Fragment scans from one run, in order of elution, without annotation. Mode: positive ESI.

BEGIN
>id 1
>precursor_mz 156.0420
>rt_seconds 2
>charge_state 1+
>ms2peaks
53.9398  2
55.9352  2
72.9378  33
74.0970  13
90.9481  16
108.9587  4
113.9639  42
114.9648  2
115.9645  3
119.9548  2
130.0626  13
131.9744  31
144.9657  2
156.0421  100
END

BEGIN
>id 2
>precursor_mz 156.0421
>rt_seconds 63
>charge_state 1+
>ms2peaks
55.9350  2
72.9378  31
74.0971  18
90.9481  10
108.9585  5
113.9639  45
114.9646  4
115.9643  7
130.0630  11
131.9742  31
132.9749  2
145.0395  2
156.0420  100
END

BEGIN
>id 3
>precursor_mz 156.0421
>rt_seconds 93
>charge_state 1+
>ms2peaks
55.9352  2
71.9122  2
72.9378  39
74.0971  17
74.9382  2
90.9482  12
108.9586  7
112.0525  2
113.9639  52
114.9636  2
115.9643  5
130.0629  13
131.9743  29
132.9590  2
141.9597  2
156.0420  100
END

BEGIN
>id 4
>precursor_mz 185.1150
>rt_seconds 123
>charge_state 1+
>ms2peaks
79.0216  16
84.9602  51
91.0200  7
93.0372  10
93.9994  6
95.0163  9
102.9708  13
134.0131  8
142.1566  6
162.0070  13
163.1145  26
185.1149  100
END

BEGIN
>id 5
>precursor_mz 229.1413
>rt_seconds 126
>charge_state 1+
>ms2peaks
196.8346  6
222.8492  6
229.1412  100
END

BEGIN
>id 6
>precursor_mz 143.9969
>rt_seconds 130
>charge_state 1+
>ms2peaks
56.9656  6
61.0112  5
62.9298  9
70.0135  4
79.0179  22
79.0222  9
84.9603  66
88.0237  27
89.0020  3
93.0372  5
95.0163  12
97.0080  10
98.0608  3
100.1128  3
102.9703  17
103.9559  4
116.9721  3
120.0237  9
120.9652  6
120.9815  11
121.9665  44
122.0195  100
END

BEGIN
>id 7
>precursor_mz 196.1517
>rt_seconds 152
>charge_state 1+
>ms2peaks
57.0707  6
72.9378  21
90.9482  7
91.0580  4
98.9851  1
105.0731  1
113.9640  100
131.9744  70
132.9764  2
139.1118  23
140.1152  4
149.9852  5
154.9903  7
173.0009  4
173.1354  3
END

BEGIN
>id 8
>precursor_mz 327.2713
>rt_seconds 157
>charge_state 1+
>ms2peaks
77.0061  6
83.0863  6
95.0164  100
113.0271  7
118.0320  7
256.2412  7
261.1677  6
310.3120  13
327.2746  19
END

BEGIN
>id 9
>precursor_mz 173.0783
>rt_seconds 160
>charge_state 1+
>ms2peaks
66.9919  5
90.9040  10
100.1125  15
130.0606  9
149.9406  38
169.0347  21
173.0789  100
END

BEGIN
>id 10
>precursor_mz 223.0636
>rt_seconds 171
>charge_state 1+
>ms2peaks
112.9727  38
149.3531  40
154.4724  43
223.0642  100
END

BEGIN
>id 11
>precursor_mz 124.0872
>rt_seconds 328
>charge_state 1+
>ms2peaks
52.0659  5
124.0872  100
END

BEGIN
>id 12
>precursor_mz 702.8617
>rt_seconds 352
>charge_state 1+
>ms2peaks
51.9604  2
90.9771  53
118.0291  3
158.9640  58
181.7862  3
226.9513  100
240.0085  3
294.9397  5
323.3378  3
362.9260  14
394.9740  4
537.0148  3
631.6384  4
657.6153  4
END

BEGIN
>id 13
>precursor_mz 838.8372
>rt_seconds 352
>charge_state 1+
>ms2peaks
90.9771  34
91.9022  7
158.9641  52
226.9510  100
362.9251  22
385.3108  6
398.1497  7
END

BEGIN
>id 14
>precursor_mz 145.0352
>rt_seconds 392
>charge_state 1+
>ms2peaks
62.9298  2
78.9976  1
84.9603  14
97.0081  8
102.9707  4
103.9560  1
104.0089  2
120.9812  2
121.9664  10
122.0194  100
140.0298  2
145.0353  5
END

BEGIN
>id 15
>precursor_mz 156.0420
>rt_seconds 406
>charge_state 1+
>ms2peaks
53.9399  1
55.9354  1
72.9378  73
73.9382  4
74.0971  14
74.9380  3
90.9482  31
96.9691  2
108.9584  8
110.9790  1
112.0528  2
113.9639  100
114.9657  6
115.9642  12
130.0631  7
131.9742  68
132.9589  3
132.9765  7
133.9742  4
149.9852  1
156.0420  76
END

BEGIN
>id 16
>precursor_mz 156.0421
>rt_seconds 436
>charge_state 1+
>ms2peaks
68.0585  2
72.9378  36
73.9381  3
74.0971  17
74.9382  3
90.9482  18
102.9482  2
108.9585  4
113.9640  51
114.9650  5
115.9644  7
130.0630  11
131.9743  41
133.9746  4
156.0421  100
END

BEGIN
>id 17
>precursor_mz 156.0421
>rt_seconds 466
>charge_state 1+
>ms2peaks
55.9353  2
63.0001  2
72.9379  27
74.0971  17
83.9749  2
90.9482  12
108.9586  3
113.9640  40
114.9658  2
115.9647  3
130.0629  13
131.9745  30
132.9765  2
133.8529  2
156.0421  100
END

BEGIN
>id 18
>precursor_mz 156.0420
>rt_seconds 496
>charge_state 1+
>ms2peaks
50.9063  2
70.0600  2
72.9378  29
73.9382  2
74.0970  19
74.9382  2
90.9482  10
97.0672  2
101.0963  2
108.9587  6
113.9638  47
114.9666  3
115.9640  7
130.0627  14
131.9743  23
132.9771  3
156.0420  100
END

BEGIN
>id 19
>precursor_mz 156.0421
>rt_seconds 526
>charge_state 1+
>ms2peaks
72.9378  26
74.0970  15
74.9382  2
90.9481  11
108.9583  3
113.9640  40
114.9651  3
115.9642  4
130.0631  9
131.9743  25
132.9585  2
132.9773  3
133.9740  4
156.0420  100
END

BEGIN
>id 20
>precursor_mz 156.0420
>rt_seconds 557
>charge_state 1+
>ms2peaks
72.9377  29
74.0970  18
90.9482  13
108.9588  5
112.9970  2
113.9639  45
114.9665  4
115.9645  4
130.0629  11
131.9742  29
132.9767  2
133.9740  2
156.0421  100
END

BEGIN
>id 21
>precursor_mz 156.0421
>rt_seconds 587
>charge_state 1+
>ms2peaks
62.9469  2
72.9378  43
73.9380  2
74.0971  17
74.9385  3
90.9480  21
108.9585  4
113.9640  58
114.9662  5
115.9643  8
130.0631  13
131.9743  42
133.9742  5
156.0420  100
END

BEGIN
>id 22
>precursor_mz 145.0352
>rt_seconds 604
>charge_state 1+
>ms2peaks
56.9657  1
61.0112  1
62.9297  2
79.0215  2
84.9602  11
93.0373  1
97.0080  8
102.9704  2
104.0088  2
121.9662  11
122.0194  100
123.0230  2
145.0352  5
END

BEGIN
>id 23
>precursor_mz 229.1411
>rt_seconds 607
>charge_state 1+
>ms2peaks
87.0943  5
219.2044  5
229.1405  100
END

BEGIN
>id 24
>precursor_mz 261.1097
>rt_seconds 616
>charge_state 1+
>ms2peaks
59.9611  5
86.9648  7
187.2182  8
261.1090  100
END

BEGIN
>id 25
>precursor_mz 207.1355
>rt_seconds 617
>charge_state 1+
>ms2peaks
84.9601  10
96.1141  7
115.9643  21
130.8795  7
133.9749  22
154.1812  6
165.1133  20
166.0965  9
207.1359  100
END

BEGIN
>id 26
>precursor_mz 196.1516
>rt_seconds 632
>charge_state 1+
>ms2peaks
57.0706  4
72.9378  22
79.0219  2
81.0008  1
81.0703  4
90.9483  8
91.0579  19
95.0167  1
98.0923  1
98.9848  2
105.0735  3
107.0527  4
111.9837  1
113.9640  100
114.9659  2
123.0137  1
131.9743  78
132.9757  2
139.1117  12
140.1147  3
149.9849  5
154.9900  9
155.9925  1
166.1506  1
173.0008  4
173.1357  8
END

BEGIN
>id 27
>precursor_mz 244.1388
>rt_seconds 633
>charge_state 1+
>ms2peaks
68.0300  14
82.9585  13
106.1461  15
150.1876  17
244.1395  100
END

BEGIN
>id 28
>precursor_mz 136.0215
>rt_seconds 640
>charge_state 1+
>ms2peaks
55.9352  2
59.0645  1
66.0959  1
72.9375  2
78.9561  2
91.0548  2
92.0873  2
93.0702  2
95.0606  2
107.0859  3
108.0557  2
109.0770  2
136.0215  100
END

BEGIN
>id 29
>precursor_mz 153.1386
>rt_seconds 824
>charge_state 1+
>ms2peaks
124.0872  4
153.1387  100
END

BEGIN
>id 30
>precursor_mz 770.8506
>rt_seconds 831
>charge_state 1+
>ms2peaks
63.9130  4
63.9479  3
90.9772  49
91.9019  5
125.1136  4
158.9640  53
201.0475  5
207.9144  5
226.9514  100
362.9260  17
410.4067  5
509.5789  5
END

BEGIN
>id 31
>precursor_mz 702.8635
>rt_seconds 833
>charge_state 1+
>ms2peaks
72.9267  3
90.9772  51
158.9640  55
226.9514  100
227.9548  4
334.8435  4
362.9258  18
END

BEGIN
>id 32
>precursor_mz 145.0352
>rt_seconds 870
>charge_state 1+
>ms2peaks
62.9298  2
78.9976  1
84.9602  14
97.0080  8
102.9707  4
103.9561  1
104.0088  2
120.9810  2
121.9664  11
122.0194  100
123.0229  1
140.0298  2
145.0352  4
END

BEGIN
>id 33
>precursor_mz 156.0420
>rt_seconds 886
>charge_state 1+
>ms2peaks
55.9352  1
55.9731  1
56.9655  1
72.9378  65
73.9381  4
74.0969  13
74.9381  3
80.0847  1
90.9482  27
91.9487  1
92.9483  3
96.9689  2
108.9588  7
113.9639  100
114.9660  7
115.9643  10
130.0629  10
131.9743  64
132.9586  2
132.9758  6
133.9744  5
145.8291  1
156.0420  85
END

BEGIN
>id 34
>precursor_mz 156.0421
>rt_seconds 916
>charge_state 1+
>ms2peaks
72.9378  29
73.9383  3
74.0971  16
90.9481  15
108.9584  6
113.9639  43
114.9665  3
115.9645  7
130.0626  12
131.9744  32
132.9591  2
132.9762  3
156.0421  100
END

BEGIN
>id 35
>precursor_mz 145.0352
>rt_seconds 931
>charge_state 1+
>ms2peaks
78.9978  2
84.9602  14
97.0081  10
102.9705  4
104.0090  2
120.9810  3
121.9665  3
122.0194  100
145.0352  4
END

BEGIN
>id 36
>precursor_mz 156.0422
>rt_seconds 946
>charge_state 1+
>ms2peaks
57.0618  1
72.9378  32
74.0971  14
74.9380  2
90.9481  9
108.9585  4
113.9639  37
114.9657  3
115.9643  4
117.0452  2
130.0632  10
131.9745  23
133.9745  2
156.0421  100
END

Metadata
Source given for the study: Rattus norvegicus
Mass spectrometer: Q Exactive
Study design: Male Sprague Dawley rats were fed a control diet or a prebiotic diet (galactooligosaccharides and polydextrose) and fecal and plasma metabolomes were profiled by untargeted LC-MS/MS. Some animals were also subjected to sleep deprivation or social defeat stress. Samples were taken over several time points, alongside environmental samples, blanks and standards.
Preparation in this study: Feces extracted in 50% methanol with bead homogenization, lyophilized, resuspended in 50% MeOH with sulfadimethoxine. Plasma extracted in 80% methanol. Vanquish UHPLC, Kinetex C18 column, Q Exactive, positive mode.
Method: wash method
Title: ONR Primary - Stool and Plasma
Accession: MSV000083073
